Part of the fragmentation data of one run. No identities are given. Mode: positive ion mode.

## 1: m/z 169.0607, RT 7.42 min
54.0344 <0.08>
68.0498 <0.05>
81.0448 <0.04>
95.0602 <0.18>
96.0446 <0.04>
96.0685 <0.09>
97.0758 <0.17>
123.0549 <1.00>
125.0707 <0.16>
169.0601 <0.17>

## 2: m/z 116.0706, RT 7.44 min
55.0181 <0.45>
55.0545 <0.21>
57.0337 <0.13>
70.0651 <0.59>
71.0492 <0.18>
72.0806 <0.40>
73.0840 <0.06>
98.0603 <0.52>
99.0438 <0.04>
116.0712 <1.00>

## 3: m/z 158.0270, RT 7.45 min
70.0650 <0.05>
70.9948 <0.05>
85.0108 <0.03>
98.0603 <0.09>
112.0220 <0.24>
112.0759 <0.02>
113.0295 <0.59>
140.0166 <0.04>
140.0695 <0.03>
158.0269 <1.00>

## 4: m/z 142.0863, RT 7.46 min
56.0495 <0.06>
68.0493 <0.84>
82.0653 <0.02>
86.0597 <0.03>
96.0811 <0.65>
100.0755 <0.04>
114.0542 <0.03>
142.0867 <1.00>

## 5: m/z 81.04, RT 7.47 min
53.9978 <0.33>
54.0343 <1.00>

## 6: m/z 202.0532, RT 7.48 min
62.0601 <0.08>
80.0492 <0.07>
84.0810 <0.06>
94.0650 <0.40>
95.0733 <0.19>
102.0910 <0.24>
123.0677 <1.00>
139.0455 <0.12>
184.0420 <0.23>
202.0520 <0.49>

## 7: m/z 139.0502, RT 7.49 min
66.0342 <0.08>
70.0651 <0.04>
93.0447 <0.43>
97.0756 <0.04>
98.0961 <0.04>
111.0913 <0.05>
121.0396 <1.00>
139.0500 <0.04>

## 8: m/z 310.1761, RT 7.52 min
83.0600 <0.04>
84.0444 <0.73>
85.0285 <0.23>
91.0543 <0.40>
129.0656 <0.11>
130.0501 <1.00>
136.0756 <0.10>
142.0867 <0.09>
147.0770 <0.09>
265.1153 <0.11>

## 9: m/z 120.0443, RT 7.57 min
65.0388 <0.77>
79.0212 <0.03>
92.0498 <1.00>
110.0599 <0.04>
120.0442 <0.67>

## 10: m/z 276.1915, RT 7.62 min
73.0645 <0.08>
84.0804 <1.00>
85.0280 <0.22>
126.0917 <0.72>
143.1172 <0.02>
189.1227 <0.08>
213.1220 <0.14>
231.1334 <0.21>

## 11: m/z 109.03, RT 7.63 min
62.9902 <1.00>
65.0055 <0.46>
91.0215 <0.04>
109.0320 <0.29>

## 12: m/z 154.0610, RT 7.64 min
52.0185 <0.02>
68.0132 <0.54>
69.0446 <0.09>
95.0242 <0.59>
112.0501 <0.50>
126.0541 <0.03>
136.0502 <0.34>
136.0740 <0.03>
154.0614 <1.00>

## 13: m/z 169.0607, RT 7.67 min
54.0340 <0.08>
68.0493 <0.04>
81.0449 <0.04>
84.0446 <0.03>
95.0602 <0.20>
96.0685 <0.11>
97.0759 <0.22>
123.0549 <1.00>
125.0707 <0.19>
169.0600 <0.17>

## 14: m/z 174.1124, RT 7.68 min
55.0543 <0.14>
86.0597 <0.51>
93.0701 <0.29>
96.0444 <0.33>
114.0553 <0.80>
128.0701 <0.14>
138.0909 <0.85>
146.0605 <0.23>
156.1018 <1.00>
174.1121 <0.14>

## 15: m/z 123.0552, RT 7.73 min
54.0344 <0.23>
55.0183 <0.06>
68.0497 <0.08>
80.0499 <0.02>
85.0235 <0.01>
95.0602 <0.28>
96.0444 <0.10>
119.0425 <0.02>
123.0549 <1.00>

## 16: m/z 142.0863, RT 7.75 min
56.0498 <0.04>
68.0498 <0.78>
96.0810 <0.66>
114.0554 <0.04>
142.0866 <1.00>

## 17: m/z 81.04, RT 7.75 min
52.0278 <0.02>
53.9979 <0.35>
54.0340 <1.00>

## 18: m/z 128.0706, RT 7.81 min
57.0452 <0.27>
58.0656 <0.15>
72.0445 <0.41>
81.8872 <0.07>
82.0653 <1.00>
86.0597 <0.48>
86.0961 <0.09>
100.0395 <0.35>
100.0755 <0.40>
128.0702 <0.80>

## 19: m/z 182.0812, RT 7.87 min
80.0492 <0.13>
108.0444 <0.79>
109.0517 <0.32>
118.0654 <0.44>
120.0804 <0.14>
121.0651 <0.10>
136.0755 <0.13>
139.1235 <0.23>
164.0697 <0.77>
182.0808 <1.00>

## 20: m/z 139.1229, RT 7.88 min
56.9651 <0.04>
70.0650 <0.14>
95.0601 <0.03>
97.0758 <0.18>
98.0961 <0.15>
110.0839 <0.03>
111.0554 <0.04>
111.0922 <0.22>
121.0395 <0.03>
139.1234 <1.00>

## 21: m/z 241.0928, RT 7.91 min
55.0292 <0.06>
57.0337 <0.08>
67.0182 <0.22>
97.0286 <0.04>
110.0347 <0.27>
125.1078 <0.05>
127.0617 <0.10>
128.0453 <1.00>
136.0515 <0.02>
171.1136 <0.02>

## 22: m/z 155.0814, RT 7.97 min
68.0498 <0.07>
95.0602 <1.00>
109.0765 <0.14>
114.0908 <0.06>
137.0716 <0.57>
155.0821 <0.27>

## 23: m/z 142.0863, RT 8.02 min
55.0543 <0.03>
56.0500 <0.14>
68.0498 <0.89>
70.0650 <0.02>
82.0653 <0.02>
96.0811 <0.62>
100.0756 <0.88>
114.0912 <0.02>
142.0867 <1.00>

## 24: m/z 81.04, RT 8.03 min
53.9979 <0.39>
54.0343 <1.00>

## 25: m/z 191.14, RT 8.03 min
60.0448 <0.03>
84.8927 <0.03>
86.0598 <1.00>
87.0442 <0.05>
124.1025 <0.03>
127.0507 <0.03>
128.0700 <0.07>
146.0604 <0.03>
146.0805 <0.23>
150.0568 <0.05>

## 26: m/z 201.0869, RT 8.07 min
55.0545 <0.04>
56.0500 <0.06>
79.0179 <0.10>
96.0443 <0.04>
97.0286 <0.05>
100.0755 <1.00>
125.0228 <0.19>
142.0867 <0.02>
160.0975 <0.04>
184.0608 <0.26>

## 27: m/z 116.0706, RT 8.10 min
55.0181 <0.34>
55.0545 <0.18>
70.0651 <0.39>
72.0446 <0.08>
72.0806 <0.50>
73.0840 <0.09>
98.0602 <0.89>
98.0962 <0.19>
99.1037 <0.09>
116.0700 <1.00>

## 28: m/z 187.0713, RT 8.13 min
86.0598 <1.00>
95.0603 <0.24>
96.0685 <0.22>
97.0759 <0.20>
123.0549 <0.12>
125.0709 <0.19>
141.0656 <0.44>
146.0805 <0.07>
169.0601 <0.23>
187.0724 <0.36>

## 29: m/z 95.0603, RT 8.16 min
53.9978 <1.00>
54.0343 <0.60>
68.0497 <0.17>
95.0602 <0.89>

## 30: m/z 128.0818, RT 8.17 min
55.0547 <0.02>
57.0449 <0.35>
82.0648 <0.11>
86.0599 <0.14>
128.0824 <1.00>

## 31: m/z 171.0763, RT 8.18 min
56.0494 <0.03>
57.0574 <0.03>
68.0497 <0.03>
81.0449 <0.15>
95.0603 <0.28>
96.0686 <0.90>
97.0759 <0.31>
125.0707 <0.93>
125.1078 <0.21>
171.0754 <1.00>

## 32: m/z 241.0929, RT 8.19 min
55.0295 <0.05>
58.0656 <0.29>
67.0180 <0.21>
84.0810 <0.14>
110.0346 <0.27>
125.1078 <0.11>
127.0615 <0.14>
128.0451 <1.00>
171.1136 <0.06>
196.0963 <0.05>

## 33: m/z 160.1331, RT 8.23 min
55.0545 <0.21>
56.0499 <0.08>
58.0653 <0.18>
60.0811 <0.16>
83.0854 <0.09>
97.1012 <0.10>
100.0756 <1.00>
124.1118 <0.06>
142.1221 <0.24>
160.1334 <0.49>

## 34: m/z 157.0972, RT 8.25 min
70.0650 <1.00>
81.0447 <0.82>
83.0600 <0.24>
95.0599 <0.23>
113.1068 <0.74>
114.0912 <0.22>
115.0872 <0.27>
116.0709 <0.86>
139.0858 <0.62>
157.0980 <0.46>

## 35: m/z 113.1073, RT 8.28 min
53.0390 <0.02>
56.0494 <0.04>
58.0656 <0.10>
70.0650 <1.00>
72.0805 <0.06>
81.0572 <0.05>
95.0601 <0.15>
96.0640 <0.08>
96.0809 <0.43>
113.1069 <0.26>

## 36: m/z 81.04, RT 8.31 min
53.0390 <0.02>
53.9979 <0.39>
54.0343 <1.00>
65.9934 <0.02>

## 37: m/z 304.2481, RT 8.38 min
53.0023 <0.07>
55.0545 <0.13>
69.0701 <0.81>
83.0852 <0.02>
84.0445 <0.03>
111.1165 <1.00>
199.1689 <0.14>

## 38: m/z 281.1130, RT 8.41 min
53.0389 <0.07>
56.0498 <0.07>
79.0538 <0.04>
83.0600 <0.11>
84.0445 <0.92>
107.0489 <0.73>
129.0651 <0.13>
130.0502 <1.00>
147.0769 <0.09>
152.0715 <0.13>

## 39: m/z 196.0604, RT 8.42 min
55.0179 <0.02>
65.0388 <0.26>
100.0756 <0.19>
111.0443 <0.07>
121.0281 <1.00>
151.0611 <0.08>
154.0596 <0.02>
169.1328 <0.14>

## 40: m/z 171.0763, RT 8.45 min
54.0338 <0.03>
68.0491 <0.04>
81.0448 <0.07>
95.0602 <0.34>
96.0686 <0.84>
97.0758 <0.22>
125.0707 <0.66>
125.1076 <0.06>
171.0754 <1.00>

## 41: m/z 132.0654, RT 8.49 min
55.0183 <0.13>
58.0652 <0.08>
70.0650 <0.40>
72.0447 <1.00>
72.0806 <0.27>
86.0598 <0.10>
88.0756 <0.73>
90.0549 <0.47>
114.0555 <0.39>
114.0913 <0.30>

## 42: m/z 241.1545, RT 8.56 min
58.0653 <0.31>
70.0652 <0.06>
84.0805 <0.14>
98.0962 <0.02>
100.1126 <0.01>
128.1071 <0.03>
144.1015 <0.02>
168.1013 <0.01>
196.0968 <0.04>
241.1536 <1.00>

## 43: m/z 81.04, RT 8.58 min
53.9978 <0.34>
54.0343 <1.00>

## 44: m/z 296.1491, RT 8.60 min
57.0338 <0.04>
60.0811 <0.10>
84.0809 <0.03>
85.0286 <1.00>
107.0489 <0.34>
144.1014 <0.02>
237.0750 <0.09>
296.1495 <0.38>

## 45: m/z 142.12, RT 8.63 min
68.0498 <0.04>
69.0527 <0.04>
82.0287 <0.02>
95.0601 <0.21>
96.0578 <0.13>
96.0639 <1.00>
97.0649 <0.02>
97.0711 <0.19>
124.0594 <0.04>
142.1235 <0.04>

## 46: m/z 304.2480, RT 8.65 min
53.0023 <0.05>
55.0543 <0.11>
69.0701 <0.73>
83.0859 <0.02>
111.1165 <1.00>
199.1685 <0.13>

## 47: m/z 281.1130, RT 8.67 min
53.0390 <0.08>
56.0499 <0.09>
83.0602 <0.10>
84.0446 <0.97>
107.0489 <0.79>
114.0659 <0.11>
129.0653 <0.13>
130.0502 <1.00>
147.0764 <0.10>
152.0709 <0.12>

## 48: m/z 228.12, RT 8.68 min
86.0711 <0.03>
114.0658 <1.00>
115.0625 <0.15>
115.0695 <0.79>

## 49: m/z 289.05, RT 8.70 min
62.9294 <0.55>
112.0511 <0.04>
113.0591 <0.03>
114.0658 <0.13>
122.9613 <0.22>
123.9820 <0.06>
166.0042 <0.04>
193.9981 <1.00>
217.0141 <0.15>
289.0474 <0.66>

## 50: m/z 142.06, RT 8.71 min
68.0498 <0.04>
69.0527 <0.05>
82.0287 <0.02>
95.0602 <0.20>
96.0578 <0.13>
96.0638 <1.00>
97.0711 <0.17>
124.0584 <0.03>

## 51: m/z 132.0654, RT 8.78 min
55.0183 <0.21>
58.0655 <0.12>
70.0650 <0.07>
72.0446 <1.00>
84.0803 <0.06>
86.0961 <0.13>
88.0754 <0.13>
90.0549 <0.42>
114.0553 <0.70>
114.0912 <0.13>

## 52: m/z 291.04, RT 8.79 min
64.9275 <0.49>
71.0606 <0.02>
112.0511 <0.05>
124.9593 <0.17>
125.9803 <0.08>
154.0487 <0.02>
177.9867 <0.03>
195.9969 <1.00>
219.0136 <0.12>
291.0440 <0.49>

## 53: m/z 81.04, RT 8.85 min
53.9978 <0.48>
54.0344 <1.00>

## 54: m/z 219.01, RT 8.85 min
64.9275 <0.51>
85.0286 <0.07>
86.0317 <0.04>
112.0499 <0.04>
124.9592 <0.13>
125.9800 <0.08>
153.9762 <0.04>
195.9969 <1.00>
219.0134 <0.16>

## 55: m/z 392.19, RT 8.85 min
114.0668 <0.95>
124.0514 <0.09>
142.0609 <0.03>
166.0727 <1.00>
167.0556 <0.21>

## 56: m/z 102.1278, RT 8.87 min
57.0447 <0.02>
58.0652 <0.16>
61.0398 <0.02>
72.0806 <0.05>
74.0965 <0.23>
84.0809 <0.07>
85.0883 <0.05>
102.1272 <1.00>

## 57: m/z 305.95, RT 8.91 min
62.9294 <0.53>
113.0605 <0.24>
114.0658 <0.11>
122.9617 <0.14>
123.9820 <0.05>
187.8829 <0.44>
193.9984 <0.97>
217.0141 <0.07>
282.9291 <1.00>
305.9473 <0.13>

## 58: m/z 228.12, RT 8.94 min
86.0711 <0.05>
87.0742 <0.02>
114.0658 <1.00>
115.0625 <0.14>
115.0695 <0.78>

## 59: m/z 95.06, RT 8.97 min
53.9978 <1.00>
54.0343 <0.60>
92.9790 <0.02>
95.0601 <0.18>

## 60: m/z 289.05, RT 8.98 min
62.9292 <0.43>
109.9657 <0.03>
112.0500 <0.05>
122.9618 <0.16>
123.9822 <0.08>
151.9772 <0.04>
175.9865 <0.05>
193.9984 <1.00>
217.0143 <0.10>
289.0482 <0.53>

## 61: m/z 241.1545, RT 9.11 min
58.0653 <0.34>
70.0652 <0.06>
84.0805 <0.14>
98.0961 <0.02>
128.1072 <0.03>
144.1014 <0.01>
168.1012 <0.01>
196.0967 <0.05>
241.1535 <1.00>

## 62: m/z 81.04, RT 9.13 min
53.9979 <0.31>
54.0340 <1.00>

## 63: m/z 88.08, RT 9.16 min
53.0393 <0.03>
70.0650 <1.00>
71.0493 <0.04>
75.9641 <0.03>

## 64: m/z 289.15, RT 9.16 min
62.9295 <0.47>
71.0606 <0.04>
109.9668 <0.03>
112.0500 <0.04>
114.0658 <1.00>
122.9617 <0.24>
123.9820 <0.07>
175.9880 <0.03>
193.9983 <0.99>
217.0131 <0.13>

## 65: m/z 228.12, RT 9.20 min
86.0711 <0.03>
110.0705 <0.08>
114.0658 <1.00>
115.0625 <0.16>
115.0695 <0.79>
156.0762 <0.02>

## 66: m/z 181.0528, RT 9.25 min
53.0389 <0.10>
69.0335 <1.00>
81.0337 <0.12>
82.0413 <0.08>
87.0265 <0.11>
99.0437 <0.25>
115.0215 <0.05>
145.0328 <0.17>
163.0418 <0.24>
181.0527 <0.05>

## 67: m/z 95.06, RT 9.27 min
53.9978 <1.00>
54.0343 <0.55>
67.0294 <0.03>
68.0497 <0.13>
95.0602 <0.70>

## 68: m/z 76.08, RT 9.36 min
58.0655 <1.00>
59.0731 <0.60>

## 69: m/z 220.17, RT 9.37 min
58.0652 <0.10>
59.0688 <0.04>
84.0445 <0.03>
84.0811 <0.04>
85.0838 <0.05>
125.0229 <0.03>
144.1012 <0.46>
145.1057 <1.00>
187.8828 <0.05>
196.8817 <0.03>

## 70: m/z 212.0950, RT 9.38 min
53.0023 <0.03>
58.0653 <0.16>
59.0494 <0.03>
70.0650 <0.02>
72.0807 <0.14>
88.0755 <0.04>
90.0915 <0.08>
123.0111 <0.16>
168.0685 <0.05>
212.0961 <1.00>

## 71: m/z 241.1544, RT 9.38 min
58.0653 <0.35>
70.0652 <0.07>
84.0805 <0.15>
98.0961 <0.03>
121.0282 <0.02>
128.1072 <0.04>
144.1014 <0.02>
168.1012 <0.01>
196.0966 <0.05>
241.1535 <1.00>

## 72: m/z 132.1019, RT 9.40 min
58.0653 <0.69>
59.0732 <0.39>
86.0964 <0.08>
88.0754 <0.05>
132.1013 <1.00>

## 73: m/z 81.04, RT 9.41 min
53.9979 <0.32>
54.0340 <1.00>

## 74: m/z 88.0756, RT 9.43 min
50.9807 <0.02>
53.0027 <0.02>
53.0390 <0.03>
66.0203 <0.02>
70.0650 <0.88>
71.0493 <0.06>
83.1104 <0.02>
88.0754 <1.00>

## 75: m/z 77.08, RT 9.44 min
58.0657 <0.02>
59.0689 <1.00>
60.0767 <0.66>
77.0790 <0.32>

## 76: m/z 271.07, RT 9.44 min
96.0443 <0.37>
112.0217 <0.08>
121.0105 <0.04>
140.0161 <1.00>
149.0053 <0.05>
166.0320 <0.11>
182.0266 <0.42>
208.0438 <0.17>
254.0484 <0.03>

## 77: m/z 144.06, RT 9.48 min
58.0653 <1.00>
84.0804 <0.83>
98.0962 <0.19>
102.0550 <0.15>

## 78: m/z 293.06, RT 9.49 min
65.0691 <0.02>
70.0650 <0.04>
101.0444 <0.02>
174.1709 <0.03>
186.0717 <0.03>
204.0086 <0.34>
248.0349 <1.00>

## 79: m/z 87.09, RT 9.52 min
53.0390 <0.06>
67.9774 <0.04>
70.0650 <1.00>
87.0920 <0.20>

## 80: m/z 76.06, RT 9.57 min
58.0655 <1.00>
59.0731 <0.62>

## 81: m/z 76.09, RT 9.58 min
58.0655 <1.00>
59.0731 <0.61>

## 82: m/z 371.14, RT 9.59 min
90.9029 <0.05>
104.0491 <0.10>
132.0436 <1.00>
150.0550 <0.19>

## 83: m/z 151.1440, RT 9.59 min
58.0656 <0.31>
59.0731 <0.24>
76.0760 <1.00>

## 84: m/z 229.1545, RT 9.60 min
58.0653 <0.11>
60.0811 <0.05>
68.0491 <0.03>
70.0651 <0.63>
96.0813 <0.07>
114.0554 <0.04>
114.0912 <0.03>
124.0750 <0.02>
142.0866 <0.26>
229.1534 <1.00>

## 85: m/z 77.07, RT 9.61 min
58.0652 <0.02>
59.0625 <0.13>
59.0689 <1.00>
60.0767 <0.68>

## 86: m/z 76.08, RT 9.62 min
58.0655 <1.00>
59.0731 <0.60>

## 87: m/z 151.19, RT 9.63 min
58.0656 <0.33>
59.0731 <0.29>
76.0760 <1.00>

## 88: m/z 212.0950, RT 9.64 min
53.0023 <0.02>
58.0653 <0.15>
59.0494 <0.02>
70.0650 <0.01>
72.0807 <0.12>
88.0755 <0.04>
90.0914 <0.08>
123.0110 <0.11>
168.0686 <0.04>
212.0960 <1.00>

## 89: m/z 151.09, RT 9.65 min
58.0656 <0.31>
59.0731 <0.26>
76.0760 <1.00>

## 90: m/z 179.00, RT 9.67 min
58.0653 <0.39>
90.9162 <0.29>
100.9366 <0.12>
102.9524 <0.19>
104.9683 <0.87>
119.9918 <1.00>
122.9784 <0.22>
136.9940 <0.11>
156.0075 <0.72>
160.9940 <0.11>

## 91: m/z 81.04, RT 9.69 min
53.9978 <0.38>
54.0343 <1.00>

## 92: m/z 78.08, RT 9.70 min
58.0653 <1.00>
59.0732 <0.64>
60.0658 <0.06>
60.0719 <0.15>
61.0733 <0.04>
61.0798 <0.13>
78.0794 <0.30>

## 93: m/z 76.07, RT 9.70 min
58.0655 <1.00>
59.0731 <0.60>

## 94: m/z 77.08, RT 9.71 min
59.0688 <1.00>
60.0767 <0.66>
77.0789 <0.30>

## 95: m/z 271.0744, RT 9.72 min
96.0444 <0.36>
112.0219 <0.10>
121.0105 <0.04>
140.0163 <1.00>
149.0058 <0.05>
166.0326 <0.11>
182.0269 <0.41>
208.0416 <0.17>
225.0691 <0.03>
271.0732 <0.03>

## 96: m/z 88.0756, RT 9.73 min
53.0389 <0.03>
70.0650 <0.59>
71.0492 <0.04>
88.0754 <1.00>

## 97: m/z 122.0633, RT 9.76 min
53.0027 <0.04>
58.0656 <1.00>
61.0109 <0.15>
62.9900 <0.04>
79.0212 <0.12>
105.0366 <0.02>
107.0731 <0.04>
122.0627 <0.06>

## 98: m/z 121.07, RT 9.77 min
58.0652 <0.35>
59.0689 <1.00>
103.0586 <0.05>
104.0491 <0.02>
104.0662 <0.07>
121.0686 <0.53>

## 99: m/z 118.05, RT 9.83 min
58.0653 <1.00>
59.0732 <0.68>

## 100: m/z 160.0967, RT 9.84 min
58.0653 <0.08>
70.0652 <0.05>
72.0808 <0.06>
82.0648 <0.06>
83.0731 <0.19>
84.0804 <0.19>
98.0963 <0.38>
100.0755 <0.03>
142.0865 <0.04>
160.0969 <1.00>

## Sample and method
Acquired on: Q Exactive
Run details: run type: pooled QC; method: pHILIC, Q Exactive, positive mode MS/MS
Dataset: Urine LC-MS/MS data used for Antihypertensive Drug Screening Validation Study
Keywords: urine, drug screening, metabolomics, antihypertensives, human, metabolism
